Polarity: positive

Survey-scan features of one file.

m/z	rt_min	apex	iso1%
468.443	15.83	1.5e2	-
658.495	15.83	1.4e2	-
516.435	15.83	1.3e2	-
555.553	15.83	1.2e2	-
467.419	15.83	1.0e2	-
461.374	15.83	8.8e1	-
527.414	15.83	8.2e1	-
441.343	15.83	7.7e1	-
541.434	15.83	7.6e1	-
659.605	15.83	5.7e1	-
868.547	15.83	5.2e1	-
718.695	15.83	4.8e1	-
393.322	15.83	4.4e1	-
788.572	15.83	4.2e1	-
420.345	15.83	4.0e1	-
414.392	15.83	3.8e1	-
605.562	15.84	1.4e2	-
650.628	15.84	1.3e2	-
464.412	15.84	1.3e2	-
662.629	15.84	1.2e2	-
436.376	15.84	1.2e2	-
517.434	15.84	1.1e2	-
483.459	15.84	1.1e2	-
635.606	15.84	1.0e2	-
512.394	15.84	1.0e2	-
462.388	15.84	9.5e1	-
243.884	15.84	9.1e1	-
448.377	15.84	8.2e1	-
615.547	15.84	7.7e1	-
556.564	15.84	7.2e1	-
689.651	15.84	5.5e1	-
432.347	15.84	4.0e1	-
413.367	15.84	3.8e1	-
612.525	15.85	1.5e2	-
619.575	15.85	1.3e2	-
633.592	15.85	1.1e2	-
433.343	15.85	7.8e1	-
425.363	15.85	7.7e1	-
486.491	15.85	7.2e1	-
434.357	15.85	6.2e1	-
409.345	15.85	5.9e1	-
419.327	15.85	5.6e1	-
471.465	15.85	4.8e1	-
663.459	15.85	4.4e1	-
353.289	15.85	4.4e1	-
753.450	15.85	4.3e1	-
678.240	15.85	3.9e1	-
728.675	15.85	3.7e1	-
598.508	15.86	1.3e2	-
451.385	15.86	9.6e1	-
845.453	15.86	8.3e1	56
553.403	15.86	7.4e1	-
513.406	15.86	7.1e1	-
446.349	15.86	6.8e1	-
838.550	15.86	6.8e1	-
141.959	15.86	6.5e1	-
471.363	15.86	6.2e1	-
700.649	15.86	5.7e1	-
407.330	15.86	5.0e1	-
665.657	15.86	4.9e1	-
351.264	15.86	3.8e1	-
651.529	15.86	3.8e1	-
516.443	15.86	1.4e2	-
607.574	15.86	1.3e2	-
476.408	15.86	1.1e2	-
468.371	15.86	9.8e1	-
647.606	15.86	9.8e1	-
798.484	15.86	9.7e1	54
698.598	15.86	9.1e1	-
394.337	15.86	6.6e1	-
500.504	15.86	6.5e1	-
426.390	15.86	6.3e1	-
655.565	15.86	6.2e1	-
354.279	15.86	6.0e1	-
442.429	15.86	5.9e1	-
584.495	15.87	1.3e2	-
674.633	15.87	1.2e2	60
638.637	15.87	1.2e2	43
672.616	15.87	9.8e1	-
666.657	15.87	8.2e1	-
499.386	15.87	7.9e1	-
661.631	15.87	6.8e1	-
458.356	15.87	4.4e1	-
217.103	15.87	4.1e1	-
628.560	15.88	1.2e2	-
557.459	15.88	1.1e2	-
491.419	15.88	1.1e2	-
282.278	15.88	5.5e1	-
406.337	15.88	4.3e1	-
542.428	15.89	1.4e2	-
570.586	15.89	6.5e1	-
696.612	15.89	6.4e1	-
541.422	15.89	5.6e1	-
353.284	15.89	5.3e1	-
428.419	15.89	4.6e1	-
617.452	15.89	4.2e1	-
505.435	15.90	1.2e2	-
617.567	15.90	9.7e1	-
357.260	15.90	8.7e1	-
363.267	15.90	8.3e1	-
697.607	15.90	5.8e1	-
352.299	15.90	5.3e1	-
687.622	15.90	5.2e1	-
415.288	15.90	5.1e1	-
822.511	15.90	4.8e1	-
468.440	15.91	1.5e2	-
660.620	15.91	1.5e2	-
662.634	15.91	1.4e2	-
464.410	15.91	1.2e2	-
450.397	15.91	1.2e2	-
470.456	15.91	1.2e2	-
182.967	15.91	1.0e2	-
691.661	15.91	6.2e1	-
673.613	15.91	5.8e1	-
569.464	15.91	5.6e1	-
245.879	15.91	3.9e1	-
458.454	15.91	3.9e1	-
322.297	15.91	3.6e1	-
603.543	15.91	1.3e2	-
485.370	15.91	1.0e2	-
543.448	15.91	9.9e1	-
746.552	15.91	8.2e1	-
501.394	15.91	7.2e1	-
486.391	15.91	6.9e1	-
380.208	15.91	5.4e1	-
716.532	15.91	4.7e1	-
707.470	15.91	4.1e1	-
479.424	15.92	1.3e2	-
571.461	15.92	1.2e2	-
652.646	15.92	8.1e1	-
528.535	15.92	8.1e1	-
682.611	15.92	7.9e1	-
661.615	15.92	7.6e1	-
677.646	15.92	6.3e1	-
313.237	15.92	6.3e1	-
710.635	15.92	5.1e1	-
744.562	15.92	4.6e1	-
642.561	15.93	1.5e2	-
676.657	15.93	9.9e1	-
517.439	15.93	8.7e1	-
140.998	15.93	8.3e1	-
462.396	15.93	7.7e1	-
703.523	15.93	7.6e1	-
616.448	15.93	7.4e1	-
660.478	15.93	5.5e1	-
457.346	15.93	5.1e1	-
420.345	15.93	4.7e1	-
471.457	15.93	4.3e1	-
795.522	15.93	4.1e1	-
481.438	15.94	1.1e2	-
475.392	15.94	9.9e1	-
513.502	15.94	9.1e1	-
654.587	15.94	8.8e1	-
645.586	15.94	8.7e1	-
141.988	15.94	6.5e1	-
697.598	15.94	4.2e1	-
678.239	15.94	3.9e1	-
624.623	15.95	1.3e2	-
584.489	15.95	1.3e2	-
519.454	15.95	1.3e2	-
559.479	15.95	1.2e2	-
626.554	15.95	1.2e2	-
541.540	15.95	1.1e2	-
641.560	15.95	7.8e1	-
439.389	15.95	7.7e1	-
499.495	15.95	7.5e1	-
583.475	15.95	7.0e1	-
377.298	15.95	6.7e1	-
485.482	15.95	6.3e1	-
409.353	15.95	5.3e1	-
672.503	15.95	5.2e1	-
631.450	15.95	4.6e1	-
406.343	15.95	4.1e1	-
611.469	15.96	1.4e2	-
557.455	15.96	1.1e2	-
379.302	15.96	9.0e1	-
501.398	15.96	7.4e1	-
671.598	15.96	6.2e1	-
568.446	15.96	6.2e1	-
412.378	15.96	5.0e1	-
397.328	15.96	5.0e1	-
336.288	15.96	4.9e1	-
703.657	15.96	4.0e1	-
676.644	15.97	1.1e2	-
601.535	15.97	1.0e2	-
773.503	15.97	1.0e2	-
599.502	15.97	1.0e2	-
808.536	15.97	9.5e1	69
652.650	15.97	9.2e1	-
699.595	15.97	7.5e1	-
700.638	15.97	7.3e1	-
680.680	15.97	6.5e1	-
407.327	15.97	4.9e1	-
383.309	15.97	4.3e1	-
431.324	15.97	4.2e1	-
751.503	15.97	3.8e1	-
182.191	15.97	3.7e1	-
650.638	15.97	1.4e2	-
607.584	15.97	1.2e2	-
572.425	15.97	1.1e2	-
455.386	15.97	1.0e2	-
467.425	15.97	1.0e2	-
488.395	15.97	8.0e1	-
428.405	15.97	5.6e1	-
352.306	15.97	4.9e1	-
407.333	15.97	4.8e1	-
702.517	15.98	1.2e2	-
502.418	15.98	1.1e2	-
637.624	15.98	9.2e1	-
666.660	15.98	8.2e1	-
663.638	15.98	7.2e1	-
714.647	15.98	6.9e1	-
460.371	15.98	6.9e1	-
285.294	15.98	5.9e1	-
483.360	15.98	5.3e1	-
687.631	15.98	4.8e1	-
612.503	15.99	1.4e2	-
674.627	15.99	1.1e2	-
465.406	15.99	9.8e1	-
654.572	15.99	8.6e1	-
569.454	15.99	7.5e1	-
368.307	15.99	4.8e1	-
371.272	15.99	4.4e1	-
495.453	16.00	1.3e2	-
451.383	16.00	1.0e2	-
517.429	16.00	9.9e1	-
583.589	16.00	7.6e1	-
500.408	16.00	7.0e1	-
446.340	16.00	6.9e1	-
639.647	16.00	5.5e1	-
920.695	16.00	4.3e1	-
383.321	16.00	4.2e1	-
406.337	16.00	3.8e1	-
650.633	16.01	1.5e2	-
533.465	16.01	1.4e2	-
438.379	16.01	1.4e2	-
493.440	16.01	1.3e2	-
595.577	16.01	1.2e2	-
437.363	16.01	9.8e1	-
499.491	16.01	7.7e1	-
541.423	16.01	6.2e1	-
352.302	16.01	5.6e1	-
663.451	16.01	5.6e1	-
486.386	16.01	5.4e1	-
660.456	16.01	5.3e1	-
691.648	16.01	4.9e1	-
367.311	16.01	4.7e1	-
547.377	16.01	4.7e1	-
398.361	16.01	4.6e1	-
217.107	16.01	4.5e1	-
410.349	16.02	1.5e2	-
441.361	16.02	1.2e2	-
649.618	16.02	8.9e1	-
622.265	16.02	8.4e1	-
462.395	16.02	8.2e1	-
186.983	16.02	7.1e1	-
442.427	16.02	6.4e1	-
712.616	16.02	6.1e1	-
628.551	16.02	1.5e2	-
503.416	16.02	1.1e2	-
423.348	16.02	1.1e2	-
513.406	16.02	9.2e1	-
459.345	16.02	9.1e1	-
448.371	16.02	8.0e1	-
514.421	16.02	6.7e1	-
353.288	16.02	5.9e1	-
472.376	16.02	5.1e1	-
713.614	16.02	5.1e1	-
431.332	16.02	4.6e1	-
536.155	16.02	3.6e1	-
603.553	16.03	1.3e2	-
542.428	16.03	1.3e2	-
427.376	16.03	7.3e1	-
682.620	16.03	7.3e1	-
790.544	16.03	6.8e1	-
511.376	16.03	5.1e1	-
612.631	16.03	4.9e1	-
471.463	16.03	4.6e1	-
392.297	16.03	4.3e1	-
642.576	16.04	1.2e2	-
426.388	16.04	1.2e2	-
664.655	16.04	1.2e2	-
467.422	16.04	1.2e2	-
543.437	16.04	1.0e2	-
435.357	16.04	9.4e1	-
688.642	16.04	9.0e1	-
379.296	16.04	8.2e1	-
661.627	16.04	8.2e1	-
651.643	16.04	7.8e1	-
434.362	16.04	7.4e1	-
627.458	16.04	5.8e1	-
355.283	16.04	4.7e1	-
385.283	16.04	4.5e1	-
589.532	16.05	1.5e2	-
547.478	16.05	1.5e2	-
658.607	16.05	1.1e2	-
515.417	16.05	8.7e1	-
643.561	16.05	8.5e1	-
702.667	16.05	6.5e1	-
716.670	16.05	5.0e1	-
601.509	16.06	1.4e2	-
484.481	16.06	1.2e2	-
456.439	16.06	9.4e1	-
789.499	16.06	8.2e1	-
542.546	16.06	8.1e1	-
704.666	16.06	7.7e1	-
639.634	16.06	6.5e1	-
141.986	16.06	5.2e1	-
149.026	16.06	5.0e1	-
483.345	16.06	4.3e1	-
727.596	16.06	4.2e1	-
544.468	16.07	1.5e2	-
806.521	16.07	1.3e2	48
497.471	16.07	1.2e2	-
481.434	16.07	1.1e2	-
811.473	16.07	1.0e2	-
475.384	16.07	9.5e1	-
746.542	16.07	9.0e1	-
609.438	16.07	7.9e1	-
712.628	16.07	7.9e1	-
700.533	16.07	7.3e1	-
627.546	16.07	7.1e1	-
540.428	16.07	6.4e1	-
471.347	16.07	5.7e1	-
701.552	16.07	5.2e1	-
561.495	16.08	1.4e2	-
445.320	16.08	1.3e2	-
603.542	16.08	1.3e2	-
664.643	16.08	1.2e2	-
527.417	16.08	1.1e2	-
447.357	16.08	9.7e1	-
647.609	16.08	8.9e1	-
690.667	16.08	8.2e1	49
527.518	16.08	7.5e1	-
439.387	16.08	7.4e1	-
486.391	16.08	6.3e1	-
715.599	16.08	6.3e1	-
367.297	16.08	6.2e1	-
355.294	16.08	5.7e1	-
409.353	16.08	5.6e1	-
595.568	16.08	1.4e2	-
584.499	16.08	1.3e2	-
674.638	16.08	1.1e2	-
633.592	16.08	1.1e2	-
487.375	16.08	1.0e2	-
623.612	16.08	9.3e1	-
411.353	16.08	8.4e1	-
541.429	16.08	7.8e1	-
474.388	16.08	7.2e1	-
542.552	16.08	7.0e1	-
539.407	16.08	3.9e1	-
569.567	16.09	1.1e2	-
676.642	16.09	1.1e2	-
654.583	16.09	1.0e2	-
599.501	16.09	9.5e1	-
568.451	16.09	8.8e1	-
448.374	16.09	8.1e1	-
273.165	16.09	6.5e1	-
625.526	16.09	6.2e1	-
638.542	16.09	6.1e1	-
644.460	16.09	5.5e1	-
407.336	16.09	4.8e1	-
442.433	16.09	4.6e1	-
598.505	16.10	1.3e2	-
491.412	16.10	1.0e2	-
182.964	16.10	7.1e1	-
677.655	16.10	6.8e1	-
597.471	16.10	6.6e1	-
397.327	16.10	6.5e1	-
243.886	16.10	5.8e1	-
628.557	16.11	1.5e2	-
493.438	16.11	1.1e2	-
555.548	16.11	1.1e2	-
626.545	16.11	1.1e2	-
559.486	16.11	9.3e1	-
437.372	16.11	8.8e1	-
663.628	16.11	8.1e1	-
433.339	16.11	7.6e1	-
365.284	16.11	6.5e1	-
724.635	16.11	5.1e1	-
920.699	16.11	4.2e1	-
341.278	16.11	4.0e1	-
610.170	16.11	3.7e1	-
795.516	16.11	3.6e1	-
379.298	16.12	1.0e2	-
453.401	16.12	1.0e2	-
409.345	16.12	5.9e1	-
653.655	16.12	5.7e1	-
471.354	16.12	5.4e1	-
419.328	16.12	5.1e1	-
663.444	16.12	4.7e1	-
468.441	16.13	1.1e2	-
465.407	16.13	1.0e2	-
668.593	16.13	1.0e2	-
517.434	16.13	9.6e1	-
422.360	16.13	9.3e1	-
810.522	16.13	8.6e1	-
672.625	16.13	8.5e1	-
649.627	16.13	8.0e1	-
460.372	16.13	7.4e1	-
